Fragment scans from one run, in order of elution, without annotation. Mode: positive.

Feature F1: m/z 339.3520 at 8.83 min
Abundant, over 33% | 339.3477; 226.2190; 83.0939; 300.1385; 97.1051; 337.3343; 213.0783; 135.1160; 207.2085; 111.0789; 122.1054; 111.1243; 125.1346; 123.1194

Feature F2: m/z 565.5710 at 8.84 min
Abundant, over 33% | 565.5693; 310.3128; 282.2799
Less abundant, 8 to 33% | 562.3016; 299.3079; 563.3840; 149.1286; 327.3376; 312.3162; 310.3472; 562.4689; 282.3118; 311.3139; 507.2411

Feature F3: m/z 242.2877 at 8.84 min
Abundant, over 33% | 242.2843
Less abundant, 8 to 33% | 85.1011
Low abundance, up to 8% | 157.1443

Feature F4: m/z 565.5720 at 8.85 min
Abundant, over 33% | 565.5726; 282.2822; 310.3114
Less abundant, 8 to 33% | 311.3148; 327.3376; 281.2910; 299.3028; 283.2826; 230.0957; 562.4008; 563.5172; 563.3392
Low abundance, up to 8% | 159.1042; 115.0770

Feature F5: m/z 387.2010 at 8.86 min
Abundant, over 33% | 387.2014
Less abundant, 8 to 33% | 385.2584; 341.2079
Low abundance, up to 8% | 338.3581; 355.2043; 385.1645; 339.3445; 80.9488; 385.3312; 280.3046; 254.2406; 299.0615; 167.1748; 265.1519

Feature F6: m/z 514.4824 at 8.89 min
Abundant, over 33% | 514.4773; 512.4957; 81.0323; 496.4772; 363.1819; 307.1117; 465.0364; 308.2658; 512.4183; 497.4880; 224.2385; 467.3548; 190.9080; 263.1624

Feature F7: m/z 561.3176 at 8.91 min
Abundant, over 33% | 310.3090; 282.2803; 559.3776; 561.3245
Less abundant, 8 to 33% | 309.3284; 327.3404; 559.4696
Low abundance, up to 8% | 299.3113; 281.2975; 447.2860; 227.2098; 432.3493; 124.0919; 291.2227

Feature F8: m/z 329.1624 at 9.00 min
Abundant, over 33% | 329.1594
Less abundant, 8 to 33% | 225.1092
Low abundance, up to 8% | 86.1040; 226.1142; 207.1235; 327.2748; 173.1317

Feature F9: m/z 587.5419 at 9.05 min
Abundant, over 33% | 411.3586
Less abundant, 8 to 33% | 412.3564; 585.4525; 360.9490; 195.1183; 476.0032; 228.1592; 171.1198; 205.1467; 199.1664; 385.2090; 175.1338; 356.2311; 147.1074

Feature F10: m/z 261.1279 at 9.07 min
Abundant, over 33% | 175.0663; 231.0342; 189.0871; 233.8999; 241.1525; 232.1296

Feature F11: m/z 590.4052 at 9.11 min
Abundant, over 33% | 587.5475; 588.5522
Less abundant, 8 to 33% | 590.3995
Low abundance, up to 8% | 587.3004; 310.3094; 248.1709; 170.0931; 197.1364; 151.0772; 540.7110; 557.5973; 588.4222; 267.1709; 322.7071

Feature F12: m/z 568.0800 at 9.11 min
Abundant, over 33% | 310.3109; 282.2797; 565.5681; 566.5674
Less abundant, 8 to 33% | 311.3141; 283.2831; 309.3283; 281.2956; 299.3087; 327.3389
Low abundance, up to 8% | 328.3370; 117.0930; 300.3099; 175.1353

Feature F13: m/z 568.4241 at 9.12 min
Abundant, over 33% | 310.3117; 282.2809; 565.5676; 566.5693
Less abundant, 8 to 33% | 311.3151; 283.2821; 299.3071; 281.2967; 309.3264; 327.3388
Low abundance, up to 8% | 175.1310; 108.0893; 300.3118; 328.3381

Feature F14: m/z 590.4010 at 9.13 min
Abundant, over 33% | 587.5475; 588.5550
Less abundant, 8 to 33% | 590.4074; 588.3985
Low abundance, up to 8% | 310.3130; 309.3169; 587.4424; 235.1580; 177.1206; 531.2535; 543.0000; 244.1691; 327.3397; 108.0857

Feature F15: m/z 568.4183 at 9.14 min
Abundant, over 33% | 282.2803; 310.3095; 565.5681; 566.5713
Less abundant, 8 to 33% | 311.3126; 283.2831; 309.3247; 299.3051; 327.3369; 281.2961
Low abundance, up to 8% | 300.3108; 117.0931; 312.3165; 284.2822

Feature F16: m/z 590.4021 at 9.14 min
Abundant, over 33% | 587.5483; 588.5534; 590.3985
Less abundant, 8 to 33% | 587.3898; 81.0314; 447.2926
Low abundance, up to 8% | 310.3081; 583.8636; 588.4783; 310.3308; 313.1999; 563.3504; 87.0443; 313.2884

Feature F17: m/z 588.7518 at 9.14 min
Abundant, over 33% | 99.0864; 586.0546; 583.6533; 298.8827; 585.4263; 266.9429; 531.2523; 186.1212; 256.9683; 455.3029; 318.1569; 157.0981; 380.2523; 586.4317

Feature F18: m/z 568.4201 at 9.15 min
Abundant, over 33% | 310.3110; 282.2797; 565.5673; 566.5667
Less abundant, 8 to 33% | 283.2832; 327.3362; 311.3156; 309.3270; 117.0914; 299.3073; 281.2947
Low abundance, up to 8% | 108.0860; 175.1334; 328.3419

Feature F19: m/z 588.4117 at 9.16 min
Abundant, over 33% | 186.1246; 586.0555; 81.0325; 173.9585; 558.0189; 586.5665; 319.1593; 125.0976; 153.0943; 221.1548; 310.3149; 522.5252; 413.9825; 87.0425

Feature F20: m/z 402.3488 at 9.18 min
Abundant, over 33% | 402.3511; 137.0611
Less abundant, 8 to 33% | 177.0909; 138.0658
Low abundance, up to 8% | 151.0754; 178.0927; 400.2720; 272.8315; 139.0707; 363.0186; 161.1352; 200.0109; 144.9900; 191.1057

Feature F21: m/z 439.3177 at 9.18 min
Abundant, over 33% | 439.3168; 437.1948; 98.9861
Less abundant, 8 to 33% | 173.0279; 377.1589; 253.0480; 174.0241; 227.1699; 263.1257; 291.2119; 214.2465; 351.1902; 145.0618; 107.9691

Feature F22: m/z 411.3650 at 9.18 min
Abundant, over 33% | 411.3604
Less abundant, 8 to 33% | 208.9138; 393.3227; 137.1407; 349.2166; 371.1671; 409.2759
Low abundance, up to 8% | 97.1032; 297.2535; 115.0685; 265.0572; 203.0455; 81.0732; 233.1827

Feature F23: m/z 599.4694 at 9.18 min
Abundant, over 33% | 411.3637
Less abundant, 8 to 33% | 412.3704
Low abundance, up to 8% | 317.1668; 157.1013; 411.3154; 149.1338; 210.9886; 311.7239; 465.3853; 597.3945; 358.2339; 278.2878; 145.0968; 177.1131

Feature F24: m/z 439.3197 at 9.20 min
Abundant, over 33% | 437.1825; 439.3158; 437.2490; 98.9854; 173.0210; 225.9703
Less abundant, 8 to 33% | 190.9008; 172.1664; 420.0087; 192.1269; 100.9810; 242.9945; 245.0960; 367.3205

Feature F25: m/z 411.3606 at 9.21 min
Abundant, over 33% | 411.3647
Less abundant, 8 to 33% | 254.9737; 157.0969; 409.3788; 155.0865; 257.0542; 307.2220; 163.1530; 409.2837
Low abundance, up to 8% | 143.0840; 179.1774; 138.1339; 171.0939; 350.1973

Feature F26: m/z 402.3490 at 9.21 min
Abundant, over 33% | 402.3497; 137.0594
Less abundant, 8 to 33% | 149.0618; 138.0699; 151.0743; 400.2894; 195.1235; 163.0725; 147.0813; 277.2224
Low abundance, up to 8% | 219.1817; 177.0906; 202.9590; 97.1019

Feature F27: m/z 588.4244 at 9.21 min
Abundant, over 33% | 175.1353; 117.0908; 302.7050; 186.1255; 157.1049; 586.4371; 239.2274; 142.0912; 267.1705; 193.1207; 349.2564; 586.3817; 153.1272; 221.1953

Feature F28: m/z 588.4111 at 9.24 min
Abundant, over 33% | 117.0921; 175.1331; 586.3734; 558.0325; 287.9530; 211.1920; 190.8985; 247.8277; 437.7685; 468.8203; 310.3163
Less abundant, 8 to 33% | 305.8687; 267.1806; 588.4063

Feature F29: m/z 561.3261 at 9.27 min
Abundant, over 33% | 282.2799; 310.3120; 559.3825; 561.3232
Less abundant, 8 to 33% | 327.3383; 515.3278; 281.3004; 309.3245
Low abundance, up to 8% | 559.5182; 90.9771; 299.3125; 459.9184; 522.5088; 127.1140

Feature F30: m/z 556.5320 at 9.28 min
Abundant, over 33% | 556.5359; 538.5124
Less abundant, 8 to 33% | 124.0902; 536.5242; 327.2013; 270.2842; 252.2682; 190.9019; 262.2462; 554.4301; 399.0873; 225.0460; 328.2930; 537.2081

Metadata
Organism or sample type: Homo sapiens
Acquired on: maXis impact HD
Material: stool (fecal swab)
Extract: 90% ethanol-water
Method: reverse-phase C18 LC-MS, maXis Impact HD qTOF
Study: American Gut Phase 1 - Metabolomics
Keywords: human, stool, fecal, metabolome
